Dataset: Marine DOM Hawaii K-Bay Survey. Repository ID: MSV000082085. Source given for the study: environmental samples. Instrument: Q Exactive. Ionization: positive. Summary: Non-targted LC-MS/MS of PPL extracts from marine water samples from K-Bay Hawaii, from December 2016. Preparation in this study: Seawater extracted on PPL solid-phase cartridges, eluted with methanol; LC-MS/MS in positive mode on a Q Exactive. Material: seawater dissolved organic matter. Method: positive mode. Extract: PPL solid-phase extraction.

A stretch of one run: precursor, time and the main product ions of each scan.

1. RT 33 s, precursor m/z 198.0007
78.997 45, 84.960 40, 97.008 131, 106.992 458, 115.964 49, 125.003 934, 156.974 79, 158.003 472,
174.985 999, 175.985 85, 176.013 274, 179.990 44, 198.001 336

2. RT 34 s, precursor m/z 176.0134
78.997 58, 97.008 240, 106.992 453, 112.967 22, 125.003 999, 128.951 46, 135.946 21, 146.961 31,
148.018 33, 158.003 236, 176.013 134

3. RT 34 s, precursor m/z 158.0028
76.933 28, 78.997 133, 96.972 74, 97.008 399, 99.935 32, 106.992 566, 112.967 243, 117.946 76,
117.959 94, 125.002 999, 128.950 29, 130.977 52, 135.956 43, 135.970 23, 140.961 32

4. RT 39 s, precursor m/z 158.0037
78.997 102, 97.008 419, 106.992 457, 125.003 999, 148.019 21

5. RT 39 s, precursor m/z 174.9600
78.997 59, 92.904 23, 97.008 235, 106.992 429, 125.003 999, 130.008 23, 133.930 69, 148.019 39,
151.940 174, 158.003 240

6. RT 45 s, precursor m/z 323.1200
82.966 87, 84.960 97, 145.101 117, 161.097 96, 206.118 82, 232.098 132, 235.109 100, 242.893 153,
249.125 86, 258.937 158, 260.091 90, 261.123 120, 263.106 86, 264.911 100, 272.944 102, 277.118 143,
278.104 154, 279.133 81, 300.948 82, 305.113 451, 305.150 340, 306.100 283, 306.139 119, 307.127 259,
323.123 999

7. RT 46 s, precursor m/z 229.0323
84.960 63, 156.975 68, 156.998 26, 158.991 110, 170.990 142, 174.985 836, 175.985 30, 188.973 78,
189.001 999, 190.000 92, 192.951 134, 196.962 67, 197.006 25, 198.001 169, 204.942 49, 206.914 30,
206.967 555, 207.009 28, 210.949 32, 211.022 55, 212.017 86, 214.929 85, 214.972 28, 215.016 317,
215.968 91, 216.012 192, 218.957 56, 229.032 221

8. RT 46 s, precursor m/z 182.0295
80.945 27, 90.948 41, 113.964 589, 116.966 154, 130.982 178, 131.974 225, 141.959 114, 144.998 138,
156.998 79, 159.013 999, 159.969 125, 160.014 120, 176.982 42

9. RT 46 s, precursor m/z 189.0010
78.997 51, 97.008 193, 106.992 472, 111.023 193, 121.008 142, 121.966 161, 122.019 25, 125.003 996,
130.008 25, 139.018 288, 144.982 28, 148.018 39, 149.003 69, 150.014 38, 156.975 24, 158.003 444,
158.990 72, 167.013 63, 167.029 28, 170.990 127, 174.985 320, 176.013 256, 189.001 999

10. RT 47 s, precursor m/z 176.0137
78.997 69, 84.960 20, 97.008 271, 106.992 470, 113.964 31, 125.003 999, 128.951 61, 130.008 23,
137.039 151, 146.961 39, 148.019 38, 153.937 43, 158.003 241, 176.013 149

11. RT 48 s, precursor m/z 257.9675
104.107 56, 165.034 24, 212.932 78, 217.012 63, 218.957 92, 234.915 35, 234.952 999, 235.951 167,
240.928 32, 243.882 62, 252.962 28, 257.967 120

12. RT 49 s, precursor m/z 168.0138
84.960 66, 97.008 26, 99.003 26, 105.935 27, 105.963 43, 109.065 25, 111.023 21, 113.964 24,
116.966 119, 123.946 28, 123.964 24, 124.112 30, 128.019 28, 128.951 54, 130.982 518, 131.982 43,
142.982 24, 144.998 999, 145.998 113, 146.961 45, 163.977 21

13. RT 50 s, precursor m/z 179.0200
78.997 27, 84.960 999, 97.008 131, 102.970 201, 104.985 37, 105.034 110, 111.023 142, 114.971 35,
115.007 35, 120.981 72, 125.003 46, 128.987 55, 132.979 54, 133.017 243, 139.018 52, 139.035 28,
140.030 26, 143.003 36, 147.023 73, 151.028 193, 155.003 29, 155.975 24, 156.975 66, 157.018 377,
161.012 312, 165.034 175, 174.985 821, 179.023 342

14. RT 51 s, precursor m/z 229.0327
84.960 67, 99.042 171, 116.966 125, 154.901 132, 155.900 71, 156.998 162, 158.990 55, 170.991 73,
174.985 651, 175.985 46, 176.945 42, 188.973 122, 189.001 999, 190.002 58, 197.029 54, 198.001 110,
200.919 56, 204.940 50, 206.965 70, 210.952 155, 210.987 52, 214.925 59, 215.017 179, 215.038 56,
216.013 45, 218.957 172, 220.884 150, 229.032 203

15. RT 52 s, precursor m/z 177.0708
78.997 55, 90.948 23, 97.008 253, 119.028 103, 125.002 37, 128.951 32, 130.979 25, 132.995 26,
137.039 999, 138.042 40, 146.961 25, 148.990 32

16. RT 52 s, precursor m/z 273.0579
97.008 50, 116.966 25, 119.028 52, 137.039 999, 138.042 43, 156.998 59, 174.985 53, 177.070 141,
195.081 73, 197.006 52, 197.029 48, 215.016 102, 215.039 55, 255.047 145, 256.050 22, 273.057 27

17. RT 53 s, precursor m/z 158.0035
78.997 110, 97.008 411, 106.992 476, 125.002 999, 128.951 27

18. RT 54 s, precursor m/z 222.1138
91.054 94, 101.023 23, 107.086 23, 119.049 286, 135.044 68, 137.039 336, 149.023 48, 163.039 60,
163.076 47, 166.971 19, 168.975 45, 174.095 22, 174.985 23, 175.985 38, 176.981 303, 177.070 45,
177.128 20, 178.123 253, 178.971 605, 179.126 46, 192.964 53, 194.966 85, 194.991 57, 198.985 23,
199.997 362, 204.103 40, 205.135 19, 222.113 999

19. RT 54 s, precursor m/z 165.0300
78.997 148, 95.049 70, 97.008 999, 106.992 82, 109.065 21, 114.971 26, 119.049 49, 120.081 684,
123.044 107, 124.087 95, 125.003 217, 128.987 266, 137.039 135, 138.034 23, 138.055 29, 142.026 21,
142.967 192, 142.978 39, 143.002 559, 147.023 415, 148.018 141, 148.076 74

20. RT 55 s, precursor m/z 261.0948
84.960 36, 85.028 17, 95.049 17, 96.044 17, 102.955 14, 111.067 13, 116.053 32, 126.055 17,
139.087 32, 149.023 18, 205.122 18, 216.102 32, 226.994 15, 229.066 21, 237.908 69, 238.930 30,
239.049 35, 244.134 19, 256.941 33, 261.094 999

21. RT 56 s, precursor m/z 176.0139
78.997 56, 97.008 232, 106.992 446, 125.003 999, 128.951 68, 130.008 22, 135.945 28, 146.961 47,
148.018 40, 153.956 24, 158.003 252, 176.013 156

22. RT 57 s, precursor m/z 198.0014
78.997 30, 97.008 112, 106.992 354, 125.003 720, 156.975 71, 158.003 375, 174.985 999, 175.984 67,
176.013 226, 179.990 44, 198.001 325

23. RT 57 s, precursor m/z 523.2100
98.060 69, 280.096 90, 377.143 999, 378.145 90, 470.486 84

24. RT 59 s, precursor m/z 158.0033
78.997 109, 97.008 402, 106.992 472, 125.003 999, 128.951 58, 135.945 28, 146.961 38

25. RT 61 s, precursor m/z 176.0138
78.997 57, 88.969 22, 97.008 235, 106.992 449, 125.003 999, 128.951 120, 135.945 44, 146.961 82,
148.019 39, 153.016 26, 153.956 37, 158.003 251, 171.027 78, 176.014 148

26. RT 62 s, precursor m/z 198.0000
78.997 30, 97.008 113, 106.992 377, 125.003 786, 156.975 77, 158.003 403, 174.985 999, 175.985 67,
176.013 229, 179.990 42, 198.001 350

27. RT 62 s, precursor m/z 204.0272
105.935 23, 123.945 24, 128.951 48, 139.982 49, 146.961 38, 153.016 40, 163.001 20, 163.940 81,
171.027 121, 173.006 46, 180.960 28, 181.011 999, 181.951 66, 182.012 84, 182.990 178, 204.027 26

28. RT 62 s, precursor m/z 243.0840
80.925 16, 106.066 18, 139.983 15, 142.147 14, 156.077 76, 176.894 14, 183.981 14, 184.097 23,
184.970 73, 196.961 19, 214.927 35, 220.907 89, 226.106 18, 232.936 24, 243.084 999

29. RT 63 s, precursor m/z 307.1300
87.044 22, 138.054 25, 162.091 21, 216.084 23, 220.907 30, 262.069 23, 269.101 22, 284.970 38,
289.117 49, 290.111 27, 290.148 40, 291.095 23, 307.129 999

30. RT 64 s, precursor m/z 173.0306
97.008 34, 99.003 112, 105.935 23, 122.019 588, 123.023 21, 128.951 59, 132.004 215, 146.961 33,
148.977 32, 149.941 32, 149.981 21, 150.014 999, 151.018 52

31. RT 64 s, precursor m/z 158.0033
78.997 110, 97.008 408, 106.992 467, 125.003 999, 128.951 77, 135.945 39, 146.961 52, 148.018 20,
153.956 27

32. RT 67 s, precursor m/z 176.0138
78.997 51, 88.969 26, 97.008 228, 106.992 446, 125.003 999, 125.961 22, 128.951 138, 130.008 23,
135.945 64, 146.961 97, 148.019 35, 153.956 43, 158.003 253, 176.014 145

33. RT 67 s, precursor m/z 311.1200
89.117 68, 96.044 87, 201.093 63, 233.092 73, 237.111 116, 247.106 112, 248.091 94, 260.933 336,
265.117 97, 266.101 118, 267.135 85, 270.917 119, 275.103 88, 288.928 997, 293.079 62, 293.112 442,
294.096 94, 295.092 135, 311.122 999

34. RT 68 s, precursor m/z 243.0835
84.081 38, 97.935 21, 140.071 38, 168.852 29, 174.986 32, 184.969 31, 196.962 40, 199.108 40,
201.123 36, 204.942 44, 214.973 43, 220.907 105, 226.071 29, 243.084 999

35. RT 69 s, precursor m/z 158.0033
78.997 106, 97.008 404, 106.992 466, 125.003 999, 128.951 83, 135.945 42, 146.961 58, 148.018 20,
153.956 30

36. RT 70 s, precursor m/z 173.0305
97.008 26, 99.003 105, 122.019 596, 132.004 217, 132.065 23, 148.977 27, 149.941 25, 150.014 999,
151.018 48

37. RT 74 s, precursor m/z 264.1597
98.060 9, 127.881 7, 144.066 60, 145.070 7, 162.091 9, 166.049 6, 166.086 7, 190.071 8,
204.102 13, 222.961 27, 223.920 7, 235.107 6, 246.111 9, 247.108 111, 248.091 7, 264.159 999

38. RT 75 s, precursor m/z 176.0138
78.997 58, 88.969 26, 97.008 248, 106.992 465, 125.003 999, 125.961 27, 128.951 149, 130.008 22,
135.945 70, 146.961 105, 148.019 39, 153.956 44, 158.003 247, 176.014 147

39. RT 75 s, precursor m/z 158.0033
78.997 105, 97.008 395, 106.992 466, 125.003 999, 128.951 93, 135.945 46, 146.961 64, 153.956 32

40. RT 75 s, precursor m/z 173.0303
97.008 29, 99.003 109, 122.019 615, 128.071 35, 132.004 211, 132.066 50, 148.977 32, 149.940 32,
149.981 26, 150.014 999, 151.018 57

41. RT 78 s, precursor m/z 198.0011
78.997 22, 97.008 84, 106.992 278, 125.003 554, 156.975 76, 158.003 300, 174.985 999, 175.984 63,
176.013 160, 179.990 38, 198.001 329

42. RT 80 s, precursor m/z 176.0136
78.997 51, 88.969 32, 97.008 233, 106.992 460, 107.950 20, 125.003 999, 125.961 25, 128.951 172,
130.008 22, 135.945 78, 146.961 120, 148.019 35, 153.956 58, 158.003 243, 158.961 24, 176.013 150

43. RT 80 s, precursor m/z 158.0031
78.997 97, 90.948 21, 97.008 396, 106.992 448, 125.003 999, 125.961 23, 128.951 102, 135.945 54,
146.961 70, 153.956 36

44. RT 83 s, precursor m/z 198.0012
78.997 22, 97.008 70, 100.076 22, 106.992 268, 125.003 548, 156.975 77, 158.003 284, 174.985 999,
175.985 73, 176.013 161, 179.990 41, 198.001 338

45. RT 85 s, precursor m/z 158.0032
78.997 104, 90.948 24, 97.008 399, 106.992 460, 107.950 20, 125.003 999, 125.961 25, 128.951 108,
135.945 57, 146.961 73, 148.019 20, 153.956 38

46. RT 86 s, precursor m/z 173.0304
86.060 21, 96.044 30, 97.008 34, 99.003 97, 100.039 27, 114.055 28, 122.019 577, 128.071 105,
132.004 197, 132.066 101, 142.050 23, 148.977 29, 149.940 24, 149.980 24, 150.014 999, 151.018 45,
156.066 26

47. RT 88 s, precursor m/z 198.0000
97.008 79, 100.076 22, 106.992 251, 125.003 558, 156.975 76, 158.003 275, 174.985 999, 175.984 65,
176.013 159, 179.990 40, 198.001 341

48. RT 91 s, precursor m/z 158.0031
78.997 107, 88.969 21, 90.948 22, 97.008 398, 106.992 468, 125.003 999, 125.961 26, 128.951 112,
135.945 57, 146.961 78, 153.956 41

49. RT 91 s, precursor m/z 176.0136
78.997 55, 88.969 39, 97.008 242, 106.992 454, 107.950 23, 125.003 999, 125.961 32, 128.951 190,
130.008 21, 135.945 86, 146.961 130, 148.019 31, 153.956 60, 158.003 252, 158.961 23, 176.013 143

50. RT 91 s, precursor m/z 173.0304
96.044 31, 99.003 93, 100.039 31, 104.009 26, 114.055 21, 122.019 530, 123.023 22, 128.071 133,
132.004 194, 132.065 102, 142.050 35, 148.977 29, 149.941 21, 149.981 27, 150.014 999, 151.018 54,
156.066 38

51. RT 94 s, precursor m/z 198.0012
78.997 24, 97.008 79, 100.076 23, 106.992 264, 125.003 543, 156.975 70, 158.003 293, 174.985 999,
175.984 63, 176.013 173, 179.990 40, 198.001 343
